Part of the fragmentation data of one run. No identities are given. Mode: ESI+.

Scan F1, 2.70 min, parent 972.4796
mz_array <- c(581.2430, 637.3056, 654.3333, 972.4852)
intensity_array <- c(0.125, 1.000, 0.252, 0.226)

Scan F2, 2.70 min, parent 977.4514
mz_array <- c(637.3220, 659.2853, 660.2897, 660.3024, 977.4411)
intensity_array <- c(0.120, 1.000, 0.030, 0.049, 0.841)

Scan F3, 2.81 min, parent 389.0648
mz_array <- c(116.9686, 134.9790, 152.9892, 195.0363, 371.0546, 389.0657)
intensity_array <- c(0.325, 0.045, 0.024, 1.000, 0.171, 0.050)

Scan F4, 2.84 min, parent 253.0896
mz_array <- c(59.0643, 88.9386, 114.9538, 116.9684, 134.9789, 152.9896, 195.0359, 253.0895)
intensity_array <- c(0.439, 0.026, 0.027, 0.785, 0.057, 0.035, 1.000, 0.082)

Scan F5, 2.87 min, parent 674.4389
mz_array <- c(184.0742, 441.9898, 501.2901, 557.1639, 614.1796, 614.2141, 614.3748, 616.1765, 616.2287, 674.4392)
intensity_array <- c(0.229, 0.009, 0.012, 0.035, 0.094, 0.017, 0.010, 0.354, 0.015, 1.000)

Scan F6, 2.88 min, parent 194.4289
mz_array <- c(88.9410, 98.9772, 107.0454, 109.0447, 114.9566, 116.9688, 134.9800, 135.0424, 135.0499)
intensity_array <- c(0.060, 0.048, 0.082, 0.100, 0.068, 1.000, 0.037, 0.068, 0.105)

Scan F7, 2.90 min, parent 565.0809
mz_array <- c(116.9687, 195.0363, 268.9510, 310.9977, 329.0080, 353.0428, 371.0551, 565.0822)
intensity_array <- c(0.033, 0.257, 0.026, 0.056, 0.134, 0.035, 1.000, 0.071)

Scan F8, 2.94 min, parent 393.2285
mz_array <- c(57.0738, 69.0748, 71.0868, 115.0777, 116.9668, 149.0234, 167.0314, 167.0441, 195.0354, 199.1440, 232.9947, 249.1163, 268.1359, 279.1729, 293.0116, 352.0421, 376.2596, 393.2231)
intensity_array <- c(0.027, 0.030, 0.064, 0.043, 0.039, 1.000, 0.078, 0.028, 0.156, 0.117, 0.076, 0.056, 0.035, 0.036, 0.024, 0.027, 0.175, 0.061)

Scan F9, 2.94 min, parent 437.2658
mz_array <- c(59.0621, 195.0380, 201.0486, 256.9648, 272.8967, 377.0786, 377.1936)
intensity_array <- c(0.959, 1.000, 0.156, 0.530, 0.182, 0.428, 0.856)

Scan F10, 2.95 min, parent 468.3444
mz_array <- c(62.0622, 127.1093, 195.0350, 229.1524, 232.9815, 327.3180, 327.3320, 425.3009, 425.3344, 427.0219, 450.3343, 468.3418)
intensity_array <- c(0.059, 0.008, 0.083, 0.045, 0.034, 0.041, 0.014, 0.103, 0.015, 0.103, 0.190, 1.000)

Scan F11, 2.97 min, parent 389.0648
mz_array <- c(116.9689, 134.9790, 152.9900, 195.0367, 371.0546, 389.0663)
intensity_array <- c(0.337, 0.044, 0.023, 1.000, 0.169, 0.052)

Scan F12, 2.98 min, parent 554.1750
mz_array <- c(73.0503, 207.0319, 223.0630, 266.9991, 281.0512, 297.0830, 341.0184, 355.0702, 371.1011, 445.1216, 519.1384, 537.1487, 554.1750)
intensity_array <- c(0.031, 0.114, 0.305, 0.230, 0.266, 0.068, 0.037, 0.732, 1.000, 0.029, 0.053, 0.078, 0.155)

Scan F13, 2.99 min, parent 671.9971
mz_array <- c(195.0380, 207.0319, 266.9957, 281.0496, 339.8876, 339.9070, 355.8828, 371.8776, 441.9864, 477.9654, 575.9521, 618.0028, 636.0179, 671.9880)
intensity_array <- c(0.045, 0.037, 0.029, 0.032, 0.043, 0.022, 0.025, 0.048, 1.000, 0.245, 0.035, 0.586, 0.312, 0.283)

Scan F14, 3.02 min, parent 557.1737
mz_array <- c(223.0633, 224.0636, 225.0623, 266.9980, 268.9936, 282.0509, 283.0491, 284.0508, 355.0680, 356.0704, 357.0709, 358.0701, 371.1047, 372.1036, 373.0991, 374.1017, 540.1524, 557.1749)
intensity_array <- c(0.209, 0.196, 0.244, 0.087, 0.201, 0.126, 0.130, 0.116, 0.123, 0.352, 0.481, 0.735, 0.092, 0.453, 0.603, 1.000, 0.233, 0.377)

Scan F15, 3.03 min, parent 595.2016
mz_array <- c(59.0639, 301.1383, 401.1929, 401.2312, 535.0894, 576.9663, 595.1998)
intensity_array <- c(0.573, 0.086, 1.000, 0.033, 0.114, 0.040, 0.696)

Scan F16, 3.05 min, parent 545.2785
mz_array <- c(165.0306, 183.0428, 184.0732, 229.0027, 379.1100, 435.1695, 486.9629, 545.2783)
intensity_array <- c(0.029, 0.167, 0.035, 0.254, 0.101, 1.000, 0.021, 0.278)

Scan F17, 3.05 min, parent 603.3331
mz_array <- c(59.0656, 195.0349, 229.0032, 379.1086, 435.1674, 509.1605, 545.2809, 567.2849, 603.3274)
intensity_array <- c(0.095, 0.158, 0.017, 0.045, 0.149, 0.013, 0.134, 0.027, 1.000)

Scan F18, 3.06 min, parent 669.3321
mz_array <- c(181.0263, 239.0413, 283.1160, 313.1220, 353.1841, 355.8720, 369.1827, 369.2014, 440.9733, 441.9884, 501.0746, 557.2134, 605.1948, 613.2693, 616.1840, 618.0062, 633.1667, 669.3325)
intensity_array <- c(0.025, 0.012, 0.019, 0.074, 0.014, 0.029, 0.096, 0.015, 0.056, 0.062, 0.034, 0.130, 0.082, 0.396, 0.047, 0.057, 0.181, 1.000)

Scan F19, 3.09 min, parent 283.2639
mz_array <- c(59.0648, 79.0556, 81.0738, 83.0879, 97.1034, 111.1195, 114.9614, 140.0742, 163.1485, 171.0222, 181.0632, 195.0407, 198.1638, 199.0743, 227.0833, 241.0867, 241.1546, 265.2511)
intensity_array <- c(0.088, 0.063, 0.064, 0.078, 0.117, 0.090, 1.000, 0.067, 0.091, 0.189, 0.134, 0.099, 0.080, 0.100, 0.129, 0.111, 0.111, 0.255)

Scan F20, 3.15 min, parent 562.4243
mz_array <- c(104.1078, 125.0033, 184.0770, 217.0178, 218.0202, 367.2850, 368.2844, 488.2595, 502.2714, 502.3910, 521.2601, 562.4218)
intensity_array <- c(0.064, 0.025, 0.027, 0.630, 0.177, 0.028, 0.069, 0.030, 0.074, 0.020, 0.022, 1.000)

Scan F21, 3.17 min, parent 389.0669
mz_array <- c(116.9681, 134.9784, 152.9888, 195.0354, 371.0540, 389.0657)
intensity_array <- c(0.332, 0.036, 0.025, 1.000, 0.137, 0.044)

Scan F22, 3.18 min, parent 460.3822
mz_array <- c(164.0699, 176.0744, 309.2053, 372.1924, 383.2422, 414.3739, 425.3223, 442.3674, 460.3797)
intensity_array <- c(0.079, 0.014, 0.220, 0.020, 0.143, 0.106, 0.064, 0.241, 1.000)

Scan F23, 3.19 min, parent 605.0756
mz_array <- c(217.0174, 219.1776, 224.8431, 308.9253, 411.0452, 429.0265, 587.0338, 587.0549, 587.0756, 605.0669)
intensity_array <- c(1.000, 0.172, 0.052, 0.051, 0.859, 0.048, 0.042, 0.186, 0.070, 0.305)

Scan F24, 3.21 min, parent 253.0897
mz_array <- c(59.0637, 88.9393, 114.9526, 116.9682, 134.9785, 152.9877, 195.0358, 253.0877)
intensity_array <- c(0.466, 0.030, 0.029, 0.808, 0.078, 0.037, 1.000, 0.091)

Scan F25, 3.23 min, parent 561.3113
mz_array <- c(217.0178, 367.2802, 501.2752, 561.3078)
intensity_array <- c(1.000, 0.093, 0.103, 0.208)

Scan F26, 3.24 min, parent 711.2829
mz_array <- c(146.8721, 232.9837, 324.9080, 427.0117, 445.0222, 711.2866)
intensity_array <- c(0.029, 0.045, 0.132, 1.000, 0.060, 0.767)

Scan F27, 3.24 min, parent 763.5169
mz_array <- c(309.2108, 324.9019, 327.2211, 383.2465, 383.2755, 400.0018, 401.2598, 419.2269, 419.2493, 569.2774, 635.4840, 653.5071, 681.4213, 704.4183, 705.4633, 705.4924, 727.5401, 763.5129)
intensity_array <- c(0.159, 0.011, 0.028, 0.081, 0.025, 0.025, 0.118, 0.096, 0.010, 0.022, 0.089, 0.180, 0.008, 0.033, 0.017, 0.025, 0.245, 1.000)

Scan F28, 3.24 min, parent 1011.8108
mz_array <- c(309.2186, 667.5182, 685.5314, 727.5420, 929.7122, 951.6701, 1011.8096)
intensity_array <- c(0.048, 0.900, 0.024, 0.132, 0.048, 0.032, 1.000)

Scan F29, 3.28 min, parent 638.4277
mz_array <- c(59.0634, 59.0807, 184.0777, 232.9815, 444.2505, 448.9784, 504.2564, 517.2520, 518.2672, 526.1913, 527.0095, 543.0502, 578.2773, 582.2443, 597.1761, 603.0754, 616.1694, 638.4240)
intensity_array <- c(0.197, 0.031, 0.017, 0.034, 0.088, 0.035, 0.037, 0.076, 0.107, 0.080, 0.016, 0.032, 0.130, 0.157, 0.031, 0.078, 0.031, 1.000)

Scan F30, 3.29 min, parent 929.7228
mz_array <- c(104.1052, 735.5980, 869.5833, 911.5174, 929.7193)
intensity_array <- c(0.028, 0.044, 0.048, 0.049, 1.000)

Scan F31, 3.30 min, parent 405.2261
mz_array <- c(116.9695, 134.9772, 149.0249, 195.0370, 211.1686, 323.2276, 341.2308, 341.2421, 364.2209, 364.2618, 387.0573, 390.2177, 405.2278)
intensity_array <- c(0.233, 0.033, 0.023, 0.247, 0.069, 1.000, 0.035, 0.102, 0.055, 0.145, 0.037, 0.150, 0.134)

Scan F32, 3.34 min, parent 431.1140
mz_array <- c(116.9695, 134.9783, 195.0358, 237.0835, 431.1118)
intensity_array <- c(0.194, 0.024, 0.610, 1.000, 0.082)

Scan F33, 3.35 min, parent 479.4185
mz_array <- c(112.0783, 136.0755, 140.0704, 141.0773, 148.0750, 164.0717, 165.0742, 176.0702, 177.0742, 414.3718, 415.3790, 417.3911, 425.3632, 443.3732, 461.3829, 477.8638, 477.9013)
intensity_array <- c(0.043, 0.028, 0.141, 0.061, 0.029, 0.077, 0.035, 0.130, 0.056, 0.028, 0.197, 0.031, 0.120, 0.449, 1.000, 0.028, 0.046)

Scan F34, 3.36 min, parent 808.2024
mz_array <- c(555.1722, 614.1801, 616.1824, 808.2081)
intensity_array <- c(0.021, 1.000, 0.145, 0.827)

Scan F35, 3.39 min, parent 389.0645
mz_array <- c(116.9687, 134.9792, 152.9897, 195.0362, 371.0544, 389.0640)
intensity_array <- c(0.328, 0.043, 0.026, 1.000, 0.156, 0.047)

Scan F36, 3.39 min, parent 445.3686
mz_array <- c(116.9688, 165.0908, 177.0909, 181.0843, 195.0414, 427.3578, 445.3721)
intensity_array <- c(0.518, 0.284, 0.049, 0.198, 0.180, 0.152, 1.000)

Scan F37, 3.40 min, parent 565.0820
mz_array <- c(116.9686, 195.0359, 268.9503, 310.9991, 329.0070, 353.0444, 369.9034, 371.0532, 565.0833)
intensity_array <- c(0.029, 0.258, 0.027, 0.071, 0.133, 0.025, 0.027, 1.000, 0.087)

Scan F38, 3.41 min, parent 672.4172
mz_array <- c(195.0386, 195.0528, 241.0674, 441.9819, 460.3802, 478.3894, 547.0252, 614.1832, 618.0172, 637.3446, 654.1182, 672.4084)
intensity_array <- c(0.227, 0.100, 0.111, 0.226, 0.636, 1.000, 0.134, 0.106, 0.036, 0.036, 0.073, 0.801)

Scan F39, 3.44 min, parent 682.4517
mz_array <- c(59.0641, 353.1900, 637.3441, 637.3777, 682.4574)
intensity_array <- c(0.095, 0.107, 0.888, 0.157, 1.000)

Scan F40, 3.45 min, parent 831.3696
mz_array <- c(116.9682, 134.9783, 195.0360, 441.9683, 441.9897, 442.9835, 442.9975, 581.2725, 618.0058, 619.0096, 636.0144, 636.1834, 637.1613, 637.3356, 727.2938, 771.1672, 813.0396, 831.3705)
intensity_array <- c(0.021, 0.008, 0.246, 0.030, 0.045, 0.015, 0.038, 0.017, 0.109, 0.414, 0.075, 0.009, 0.063, 0.165, 0.010, 0.010, 0.163, 1.000)

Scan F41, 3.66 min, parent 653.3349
mz_array <- c(181.0236, 273.0313, 311.1004, 329.1012, 353.0025, 369.1833, 385.1563, 409.0629, 447.1673, 485.0885, 541.1597, 597.2189, 597.2654, 621.3246)
intensity_array <- c(0.025, 0.037, 0.028, 0.079, 0.040, 0.398, 0.057, 0.066, 0.138, 0.054, 0.424, 1.000, 0.044, 0.036)

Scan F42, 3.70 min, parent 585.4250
mz_array <- c(116.9682, 134.9788, 165.0906, 179.1053, 195.0354, 196.0414, 378.9442, 391.0741, 429.3743, 503.3132, 525.2994, 539.4193, 583.4827, 585.4219)
intensity_array <- c(0.074, 0.040, 0.460, 0.041, 1.000, 0.030, 0.024, 0.049, 0.214, 0.027, 0.035, 0.021, 0.029, 0.241)

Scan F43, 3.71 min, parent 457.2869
mz_array <- c(288.1967, 289.0957, 323.2238, 337.2406, 345.1570, 345.1777, 396.9915, 401.2233, 401.8776, 457.2824)
intensity_array <- c(0.026, 0.104, 0.118, 0.071, 0.111, 0.047, 0.114, 1.000, 0.040, 0.864)

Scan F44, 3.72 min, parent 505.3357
mz_array <- c(59.0665, 84.0842, 195.0335, 312.9980, 471.0548)
intensity_array <- c(1.000, 0.092, 0.493, 0.267, 0.219)

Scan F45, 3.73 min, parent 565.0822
mz_array <- c(116.9685, 195.0359, 268.9506, 310.9958, 329.0077, 353.0436, 371.0547, 565.0827)
intensity_array <- c(0.032, 0.242, 0.030, 0.049, 0.138, 0.034, 1.000, 0.078)

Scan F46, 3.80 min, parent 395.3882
mz_array <- c(59.0636, 98.9425, 111.1196, 116.9677, 123.1155, 140.9860, 149.0237, 150.0246, 158.9934, 165.1635, 195.0359, 201.0438, 232.9859, 233.9873, 293.0008, 294.0099, 311.1809, 395.3904)
intensity_array <- c(0.060, 0.061, 0.106, 0.079, 0.058, 0.130, 0.072, 0.045, 0.052, 0.053, 0.274, 1.000, 0.125, 0.178, 0.094, 0.133, 0.064, 0.558)

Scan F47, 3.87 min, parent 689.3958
mz_array <- c(116.9672, 195.0362, 524.9851, 591.5000, 631.2037, 689.3992)
intensity_array <- c(0.054, 1.000, 0.097, 0.059, 0.030, 0.564)

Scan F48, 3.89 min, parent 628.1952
mz_array <- c(73.0494, 207.0323, 223.0637, 241.0743, 266.9992, 281.0512, 297.0827, 341.0182, 355.0703, 371.1014, 389.1118, 429.0887, 445.1189, 593.1577, 611.1677, 628.1942)
intensity_array <- c(0.029, 0.068, 0.274, 0.034, 0.208, 0.215, 0.092, 0.189, 0.915, 1.000, 0.023, 0.159, 0.312, 0.075, 0.048, 0.510)

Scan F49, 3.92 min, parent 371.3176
mz_array <- c(73.0507, 116.9680, 129.0542, 133.0131, 134.9787, 184.8546, 192.9014, 195.0364, 250.9693, 252.9612, 265.0181, 266.9997, 268.9508, 281.0543, 311.0011, 329.0097, 353.0387, 355.0699)
intensity_array <- c(0.099, 0.548, 0.077, 0.051, 0.086, 0.085, 0.061, 1.000, 0.130, 0.052, 0.043, 0.544, 0.085, 0.113, 0.138, 0.374, 0.045, 0.706)

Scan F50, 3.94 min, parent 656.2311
mz_array <- c(195.0349, 217.0106, 415.9205, 462.3174, 615.1928, 638.1432, 638.1619, 656.2257)
intensity_array <- c(0.017, 0.026, 0.012, 0.051, 0.208, 0.030, 0.035, 1.000)

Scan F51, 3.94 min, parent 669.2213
mz_array <- c(59.0672, 440.9767, 440.9870, 441.9950, 616.1671, 617.9687, 618.0038, 633.1747, 635.0272, 636.0176, 669.2242)
intensity_array <- c(0.179, 0.120, 0.018, 0.313, 0.249, 0.085, 0.043, 0.281, 0.065, 0.087, 1.000)

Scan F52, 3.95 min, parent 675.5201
mz_array <- c(237.0823, 498.1404, 498.1534, 556.1680, 557.2181, 615.1836, 616.1778, 617.1796, 675.5158)
intensity_array <- c(0.054, 0.017, 0.022, 0.018, 0.014, 0.131, 0.062, 0.158, 1.000)

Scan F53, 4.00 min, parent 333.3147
mz_array <- c(55.0576, 57.0717, 146.8732, 149.0644, 165.1298, 175.1455, 257.0025, 333.3183)
intensity_array <- c(0.034, 0.070, 0.112, 0.056, 0.089, 0.092, 0.037, 1.000)

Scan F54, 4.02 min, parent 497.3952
mz_array <- c(59.0623, 59.0723, 59.0830, 184.0743, 497.3921)
intensity_array <- c(0.340, 0.091, 0.028, 0.111, 1.000)

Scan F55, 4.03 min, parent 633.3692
mz_array <- c(116.9687, 195.0357, 195.0562, 226.1418, 498.1461, 542.1390, 560.1638, 571.1729, 571.2067, 573.1436, 615.1525, 615.1681, 615.2032, 616.1780, 618.1467, 633.3754)
intensity_array <- c(0.104, 1.000, 0.229, 0.021, 0.469, 0.132, 0.251, 0.444, 0.034, 0.102, 0.070, 0.245, 0.035, 0.140, 0.105, 0.562)

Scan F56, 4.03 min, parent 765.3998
mz_array <- c(238.0235, 294.0882, 314.9834, 341.3083, 378.1906, 486.1548, 498.1467, 542.2079, 571.1732, 580.5173, 580.5360, 705.1921, 705.2670, 748.3691, 748.3880, 748.4402, 765.4055)
intensity_array <- c(0.038, 0.063, 0.044, 0.114, 0.264, 0.081, 0.110, 0.646, 0.294, 0.030, 0.089, 0.164, 0.131, 1.000, 0.354, 0.101, 0.136)

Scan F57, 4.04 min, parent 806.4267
mz_array <- c(184.0724, 193.0543, 193.0658, 414.2770, 415.2719, 416.2411, 416.3073, 481.2283, 612.1770, 746.2422, 747.4893, 748.3766, 788.2059, 806.4202)
intensity_array <- c(0.190, 0.080, 0.040, 0.118, 0.059, 0.118, 0.059, 0.032, 0.036, 0.119, 0.158, 0.330, 0.041, 1.000)

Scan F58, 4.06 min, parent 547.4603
mz_array <- c(195.0485, 292.2004, 324.9054, 427.0274, 445.0133, 487.0288, 488.2787, 489.2433, 502.4223, 530.4272, 547.4568)
intensity_array <- c(0.021, 0.065, 0.021, 0.031, 0.024, 0.059, 0.073, 0.034, 0.025, 1.000, 0.146)

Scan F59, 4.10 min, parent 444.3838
mz_array <- c(151.0802, 165.0924, 166.0846, 178.0834, 192.1040, 203.1030, 427.3490, 444.3817)
intensity_array <- c(0.111, 0.054, 0.061, 0.042, 0.015, 0.163, 0.164, 1.000)

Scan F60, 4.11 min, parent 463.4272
mz_array <- c(151.0732, 152.0799, 165.0910, 166.0896, 167.0892, 175.0805, 177.0890, 189.0891, 203.1066, 204.1084, 206.1248, 231.1407, 400.3745, 403.3635, 418.3766, 428.3609, 445.3849, 446.3803)
intensity_array <- c(0.104, 0.082, 0.099, 0.087, 0.038, 0.023, 0.024, 0.061, 0.064, 0.087, 0.022, 0.035, 0.025, 0.056, 0.044, 0.189, 1.000, 0.053)

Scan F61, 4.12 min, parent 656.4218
mz_array <- c(116.9703, 134.9827, 152.9901, 165.0909, 166.0865, 195.0362, 195.0567, 403.3748, 444.3857, 444.4112, 462.3939, 462.4290, 591.3799, 638.1672, 639.3124, 654.3326, 656.4205)
intensity_array <- c(0.161, 0.037, 0.032, 0.045, 0.063, 1.000, 0.061, 0.021, 0.560, 0.055, 0.874, 0.023, 0.051, 0.040, 0.053, 0.040, 0.786)

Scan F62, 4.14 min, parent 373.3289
mz_array <- c(116.9684, 155.0904, 195.0342, 197.0421, 267.0104, 269.9539, 272.1171, 281.2752, 281.2968, 311.2991, 312.9872, 313.0356, 331.2195, 355.0758, 355.3224, 356.1089, 357.0607, 373.3290)
intensity_array <- c(0.138, 0.091, 0.511, 0.128, 0.179, 0.120, 0.090, 0.245, 0.123, 1.000, 0.582, 0.097, 0.100, 0.482, 0.396, 0.241, 0.242, 0.318)

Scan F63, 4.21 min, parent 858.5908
mz_array <- c(184.0732, 675.4548, 798.4644, 805.3871, 822.5521, 822.5908, 823.5712, 840.5776, 855.8809, 858.5848)
intensity_array <- c(0.106, 0.007, 0.005, 0.007, 0.025, 0.011, 0.009, 0.102, 0.005, 1.000)

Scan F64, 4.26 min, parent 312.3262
mz_array <- c(59.0782, 118.0871, 146.8759, 156.0710, 195.0299, 198.1618, 211.1112, 211.1450, 252.2633, 270.1522, 295.2288, 295.2615, 312.3269)
intensity_array <- c(0.037, 1.000, 0.027, 0.027, 0.031, 0.041, 0.046, 0.032, 0.023, 0.036, 0.038, 0.050, 0.896)

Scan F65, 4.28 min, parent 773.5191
mz_array <- c(184.0785, 184.0881, 277.1443, 342.0303, 430.0894, 588.0313, 662.0544, 756.1393, 773.5240)
intensity_array <- c(0.086, 0.029, 0.106, 0.039, 0.132, 0.043, 0.082, 0.097, 1.000)

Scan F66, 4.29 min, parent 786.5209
mz_array <- c(59.0638, 59.0732, 184.0725, 332.1925, 601.5190, 726.2968, 768.5396, 786.5214)
intensity_array <- c(0.067, 0.016, 0.254, 0.006, 0.052, 0.029, 0.138, 1.000)

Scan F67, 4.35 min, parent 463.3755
mz_array <- c(59.0636, 127.0846, 151.0737, 152.0783, 166.0861, 167.0693, 167.0765, 195.0357, 203.1074, 204.1063, 206.1235, 417.3789, 418.3752, 421.3544, 421.3682, 428.3582, 428.3719, 445.3837)
intensity_array <- c(0.033, 0.043, 0.126, 0.082, 0.141, 0.042, 0.035, 0.058, 0.125, 0.051, 0.039, 0.055, 0.066, 0.067, 0.037, 0.069, 0.090, 1.000)

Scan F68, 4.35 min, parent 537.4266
mz_array <- c(59.0671, 195.0299, 195.0382, 238.9968, 281.0516, 282.0534, 371.0954, 479.2007, 537.4278)
intensity_array <- c(0.501, 0.083, 0.028, 0.051, 0.132, 0.100, 0.076, 0.130, 1.000)

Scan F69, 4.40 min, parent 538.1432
mz_array <- c(147.0642, 207.0317, 207.0554, 223.0632, 225.0412, 281.0497, 297.0767, 299.0600, 415.0368, 503.0926, 503.1091, 521.1181, 521.1398, 538.1414)
intensity_array <- c(0.028, 0.344, 0.022, 0.782, 0.050, 1.000, 0.087, 0.187, 0.065, 0.021, 0.062, 0.394, 0.099, 0.117)

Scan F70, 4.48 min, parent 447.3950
mz_array <- c(59.0646, 116.9676, 137.0959, 168.0799, 177.0897, 191.1099, 195.0355, 195.0515, 253.0879, 343.0133, 345.2769, 371.0558, 387.3646, 389.0639, 405.9510, 429.3309, 429.3723, 430.3647)
intensity_array <- c(0.076, 0.102, 0.070, 0.051, 0.105, 0.082, 0.463, 0.183, 0.346, 0.055, 0.055, 0.267, 0.166, 0.059, 0.080, 0.102, 1.000, 0.200)

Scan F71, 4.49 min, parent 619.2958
mz_array <- c(145.1033, 215.1402, 223.0502, 279.1101, 335.1869, 424.9956, 507.1723, 560.1692, 563.2342, 619.2902)
intensity_array <- c(0.023, 0.009, 0.096, 0.064, 0.035, 0.053, 0.202, 0.045, 0.114, 1.000)

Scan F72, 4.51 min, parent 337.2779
mz_array <- c(59.0655, 143.1188, 216.9642, 262.1412, 277.0187, 295.1417)
intensity_array <- c(0.154, 0.080, 0.492, 0.108, 1.000, 0.115)

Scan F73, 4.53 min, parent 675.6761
mz_array <- c(184.0726, 184.0897, 321.3190, 338.3430, 338.3769, 675.6736)
intensity_array <- c(0.372, 0.119, 0.210, 1.000, 0.162, 0.587)

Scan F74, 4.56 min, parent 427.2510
mz_array <- c(119.0863, 147.1188, 148.8976, 164.9856, 179.0001, 217.0191, 232.9844, 232.9938, 233.0764, 247.0614, 247.0682, 261.0895, 304.9914, 329.1532, 367.0038, 409.0109, 410.2771, 427.2532)
intensity_array <- c(0.022, 0.037, 0.015, 0.120, 0.251, 0.045, 0.079, 0.059, 0.037, 0.158, 0.104, 0.030, 0.011, 0.067, 0.047, 0.037, 0.049, 1.000)

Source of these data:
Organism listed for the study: Homo sapiens/Rattus norvegicus
Sample: method: QTOF positive mode
Project: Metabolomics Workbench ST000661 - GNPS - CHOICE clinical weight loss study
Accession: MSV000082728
